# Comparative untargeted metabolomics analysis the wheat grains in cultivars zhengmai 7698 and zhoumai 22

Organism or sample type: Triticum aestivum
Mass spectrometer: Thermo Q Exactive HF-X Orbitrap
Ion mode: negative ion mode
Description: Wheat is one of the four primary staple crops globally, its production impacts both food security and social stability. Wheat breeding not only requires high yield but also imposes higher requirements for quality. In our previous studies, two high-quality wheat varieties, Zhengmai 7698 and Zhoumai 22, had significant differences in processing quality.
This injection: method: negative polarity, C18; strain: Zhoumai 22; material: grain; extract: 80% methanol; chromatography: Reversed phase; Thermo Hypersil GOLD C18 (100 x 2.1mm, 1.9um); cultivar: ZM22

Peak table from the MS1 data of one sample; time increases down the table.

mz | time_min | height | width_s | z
577.4265 | 11.31 | 3.5e6 | 17 | 1
695.5101 | 11.33 | 6.9e6 | 5 | 1
353.3061 | 11.33 | 2.9e6 | 5 | 1
728.6415 | 11.33 | 2.5e6 | 19 | -
498.9159 | 11.33 | 2.4e6 | 14 | -
362.9409 | 11.34 | 7.8e6 | 18 | 1
566.9034 | 11.34 | 2.3e6 | 14 | -
1006.5231 | 11.34 | 2.0e6 | 11 | 1
938.5361 | 11.35 | 3.0e6 | 12 | 1
313.0786 | 11.35 | 1.6e6 | 18 | 1
1074.5105 | 11.35 | 1.3e6 | 9 | 1
870.5485 | 11.36 | 6.7e6 | 15 | 1
736.4931 | 11.36 | 3.5e6 | 14 | 1
854.8307 | 11.37 | 1.6e6 | 11 | -
226.9656 | 11.38 | 6.7e6 | 24 | -
294.9533 | 11.38 | 6.0e6 | 17 | 1
149.0086 | 11.38 | 4.9e6 | 19 | -
239.0595 | 11.38 | 4.5e6 | 21 | -
786.8437 | 11.38 | 2.6e6 | 11 | -
224.0269 | 11.38 | 1.7e6 | 19 | -
297.0470 | 11.38 | 1.5e6 | 20 | 1
225.0249 | 11.38 | 1.4e6 | 19 | -
563.5522 | 11.38 | 1.4e6 | 9 | 1
650.8686 | 11.40 | 6.8e6 | 12 | -
718.8561 | 11.40 | 4.4e6 | 13 | -
144.9983 | 11.40 | 2.3e6 | 31 | 1
146.9966 | 11.42 | 9.5e6 | 5 | -
742.5840 | 11.42 | 7.7e6 | 9 | 1
309.2799 | 11.42 | 5.6e6 | 5 | 1
788.5900 | 11.42 | 3.5e6 | 8 | 1
599.3206 | 11.42 | 3.0e6 | 8 | 1
174.9641 | 11.42 | 1.5e6 | 6 | -
560.8861 | 11.43 | 2.0e6 | 14 | -
848.8141 | 11.43 | 1.8e6 | 9 | 1
666.6410 | 11.44 | 2.4e6 | 14 | 1
941.6210 | 11.45 | 4.5e6 | 8 | 1
780.8266 | 11.45 | 3.4e6 | 9 | 1
712.6463 | 11.45 | 2.6e6 | 15 | -
368.8895 | 11.45 | 2.2e6 | 12 | -
578.5155 | 11.46 | 2.6e6 | 7 | 1
515.8965 | 11.46 | 1.3e6 | 12 | 1
987.6267 | 11.47 | 8.5e6 | 9 | 1
624.5211 | 11.47 | 2.2e6 | 6 | 1
492.8989 | 11.48 | 2.8e6 | 15 | 1
694.6359 | 11.48 | 2.2e6 | 21 | 1
447.9093 | 11.48 | 1.6e6 | 14 | -
628.8736 | 11.48 | 1.5e6 | 12 | -
712.8392 | 11.49 | 5.9e6 | 11 | -
637.5894 | 11.49 | 1.7e6 | 17 | -
910.7848 | 11.49 | 1.5e6 | 8 | -
713.6497 | 11.49 | 1.4e6 | 14 | 1
424.9116 | 11.51 | 3.5e6 | 18 | -
842.7969 | 11.51 | 2.6e6 | 14 | -
798.6473 | 11.51 | 1.5e6 | 12 | 1
304.9054 | 11.53 | 1.9e6 | 5 | -
174.9117 | 11.53 | 1.9e6 | 8 | -
774.8097 | 11.55 | 5.1e6 | 17 | -
174.9644 | 11.55 | 4.6e6 | 4 | -
174.9480 | 11.55 | 4.3e6 | 5 | -
174.9436 | 11.55 | 2.5e6 | 2 | -
855.5033 | 11.55 | 2.0e6 | 37 | 1
622.8567 | 11.55 | 2.0e6 | 17 | 1
577.8674 | 11.55 | 1.9e6 | 19 | -
304.9350 | 11.55 | 1.6e6 | 4 | -
482.8771 | 11.55 | 1.3e6 | 19 | -
690.8448 | 11.55 | 1.3e6 | 14 | 1
904.7682 | 11.56 | 2.4e6 | 14 | 1
174.9619 | 11.57 | 3.1e6 | 15 | -
511.3042 | 11.58 | 6.6e6 | 7 | 1
444.8816 | 11.58 | 1.9e6 | 22 | -
554.8694 | 11.59 | 3.1e6 | 20 | 1
932.5191 | 11.59 | 1.5e6 | 16 | 1
133.0172 | 11.61 | 6.4e6 | 16 | -
174.9670 | 11.62 | 2.2e6 | 6 | -
966.7381 | 11.63 | 1.9e6 | 14 | 1
616.8401 | 11.63 | 1.8e6 | 18 | -
642.8272 | 11.63 | 1.3e6 | 17 | -
768.7925 | 11.64 | 8.0e6 | 17 | 1
836.7800 | 11.64 | 4.0e6 | 18 | -
304.8979 | 11.64 | 2.8e6 | 16 | -
800.5457 | 11.64 | 2.1e6 | 23 | -
684.8275 | 11.64 | 1.3e6 | 19 | -
701.8080 | 11.65 | 2.5e6 | 16 | 1
635.8261 | 11.66 | 1.9e6 | 14 | -
506.8510 | 11.67 | 3.0e6 | 16 | -
174.9104 | 11.67 | 2.7e6 | 5 | -
750.5299 | 11.67 | 1.7e6 | 8 | 1
760.5587 | 11.68 | 7.2e6 | 8 | 1
898.7506 | 11.68 | 2.9e6 | 15 | 1
612.8349 | 11.68 | 1.5e6 | 22 | -
669.8202 | 11.68 | 1.4e6 | 15 | -
734.7988 | 11.68 | 1.3e6 | 13 | -
574.8390 | 11.69 | 2.1e6 | 16 | -
548.8532 | 11.69 | 1.5e6 | 18 | 1
174.9397 | 11.69 | 1.3e6 | 12 | -
636.8087 | 11.70 | 1.6e6 | 13 | -
173.9255 | 11.71 | 4.7e6 | 14 | 1
438.8646 | 11.71 | 3.3e6 | 16 | -
174.9436 | 11.71 | 2.2e6 | 12 | -
144.9225 | 11.71 | 1.8e6 | 16 | -
830.7629 | 11.72 | 4.4e6 | 15 | 1
762.7751 | 11.72 | 4.4e6 | 14 | 1
571.8504 | 11.72 | 4.2e6 | 19 | -
304.9348 | 11.72 | 2.3e6 | 12 | -
174.9732 | 11.72 | 2.0e6 | 4 | -
174.9354 | 11.72 | 1.9e6 | 6 | -
748.5217 | 11.72 | 1.9e6 | 27 | -
174.9401 | 11.72 | 1.3e6 | 11 | -
503.8631 | 11.73 | 3.9e6 | 17 | -
633.8204 | 11.73 | 2.6e6 | 15 | 1
174.9463 | 11.74 | 4.3e6 | 15 | -
304.8937 | 11.74 | 2.2e6 | 18 | -
174.9696 | 11.74 | 1.5e6 | 10 | -
304.9059 | 11.75 | 5.1e6 | 12 | -
694.7874 | 11.76 | 3.2e6 | 13 | -
769.5031 | 11.76 | 2.0e6 | 9 | 1
580.8029 | 11.76 | 1.7e6 | 9 | -
846.7351 | 11.76 | 1.3e6 | 9 | -
648.7905 | 11.77 | 3.1e6 | 12 | 1
872.5637 | 11.77 | 1.3e6 | 14 | -
813.4914 | 11.77 | 1.3e6 | 16 | 1
744.5555 | 11.78 | 4.8e6 | 14 | 1
875.4606 | 11.78 | 1.3e6 | 12 | 1
736.4933 | 11.79 | 8.8e6 | 8 | 1
828.5792 | 11.79 | 2.3e6 | 9 | 1
767.5318 | 11.79 | 1.8e6 | 8 | 1
211.9176 | 11.79 | 1.3e6 | 9 | -
174.9660 | 11.82 | 2.4e6 | 4 | -
690.7772 | 11.83 | 1.8e6 | 15 | -
560.8185 | 11.84 | 3.3e6 | 18 | -
438.8793 | 11.85 | 2.8e6 | 6 | -
508.8041 | 11.85 | 1.4e6 | 9 | -
191.9457 | 11.86 | 9.4e6 | 6 | -
172.8672 | 11.86 | 8.4e6 | 8 | -
128.8770 | 11.86 | 7.9e6 | 8 | -
308.9212 | 11.86 | 6.3e6 | 5 | -
321.9042 | 11.86 | 5.6e6 | 6 | -
178.9624 | 11.86 | 4.6e6 | 5 | -
201.8888 | 11.86 | 3.9e6 | 4 | -
230.9046 | 11.86 | 3.5e6 | 4 | -
157.8622 | 11.86 | 3.2e6 | 4 | -
205.8393 | 11.86 | 3.2e6 | 3 | -
207.8363 | 11.86 | 3.0e6 | 3 | -
500.8485 | 11.86 | 2.6e6 | 8 | -
376.9087 | 11.86 | 2.5e6 | 6 | -
170.8325 | 11.86 | 2.4e6 | 6 | -
203.8858 | 11.86 | 2.4e6 | 4 | -
568.8379 | 11.86 | 2.2e6 | 6 | -
187.8605 | 11.86 | 2.1e6 | 4 | -
173.8937 | 11.86 | 2.0e6 | 6 | -
159.8593 | 11.86 | 2.0e6 | 4 | -
378.8453 | 11.86 | 1.9e6 | 6 | -
168.8354 | 11.86 | 1.8e6 | 6 | -
506.8688 | 11.86 | 1.8e6 | 6 | -
215.8681 | 11.86 | 1.8e6 | 4 | -
360.8632 | 11.86 | 1.8e6 | 4 | -
426.8396 | 11.86 | 1.7e6 | 9 | -
134.8936 | 11.86 | 1.6e6 | 5 | -
312.8548 | 11.86 | 1.6e6 | 8 | -
278.9076 | 11.86 | 1.6e6 | 8 | -
286.8536 | 11.86 | 1.6e6 | 4 | -
122.8930 | 11.86 | 1.5e6 | 7 | -
181.9167 | 11.86 | 1.5e6 | 4 | -
172.8295 | 11.86 | 1.5e6 | 6 | -
562.8155 | 11.86 | 1.5e6 | 11 | -
259.9338 | 11.86 | 1.5e6 | 6 | -
440.8156 | 11.86 | 1.5e6 | 8 | -
174.8644 | 11.86 | 1.5e6 | 8 | -
554.8016 | 11.86 | 1.4e6 | 10 | -
636.8249 | 11.86 | 1.4e6 | 7 | -
232.9017 | 11.86 | 1.3e6 | 4 | -
150.9471 | 11.87 | 7.9e6 | 6 | -
362.8729 | 11.87 | 6.5e6 | 8 | -
310.8577 | 11.87 | 5.5e6 | 7 | -
424.8435 | 11.87 | 5.2e6 | 10 | -
492.8311 | 11.87 | 4.5e6 | 11 | 1
154.8976 | 11.87 | 3.9e6 | 4 | -
158.8459 | 11.87 | 2.9e6 | 4 | -
156.8947 | 11.87 | 2.7e6 | 4 | -
284.8565 | 11.87 | 2.6e6 | 4 | -
152.9442 | 11.87 | 2.5e6 | 6 | -
136.9678 | 11.87 | 2.2e6 | 6 | -
364.8695 | 11.87 | 1.9e6 | 8 | -
432.8571 | 11.87 | 1.8e6 | 9 | -
622.7895 | 11.87 | 1.8e6 | 14 | -
244.9403 | 11.87 | 1.6e6 | 5 | -
166.8323 | 11.87 | 1.4e6 | 4 | -
168.9336 | 11.87 | 1.4e6 | 4 | -
195.9529 | 11.87 | 1.4e6 | 4 | -
576.7922 | 11.87 | 1.4e6 | 9 | -
444.8963 | 11.87 | 1.4e6 | 5 | -
189.8574 | 11.87 | 1.3e6 | 5 | -
174.9677 | 11.97 | 1.9e6 | 4 | -
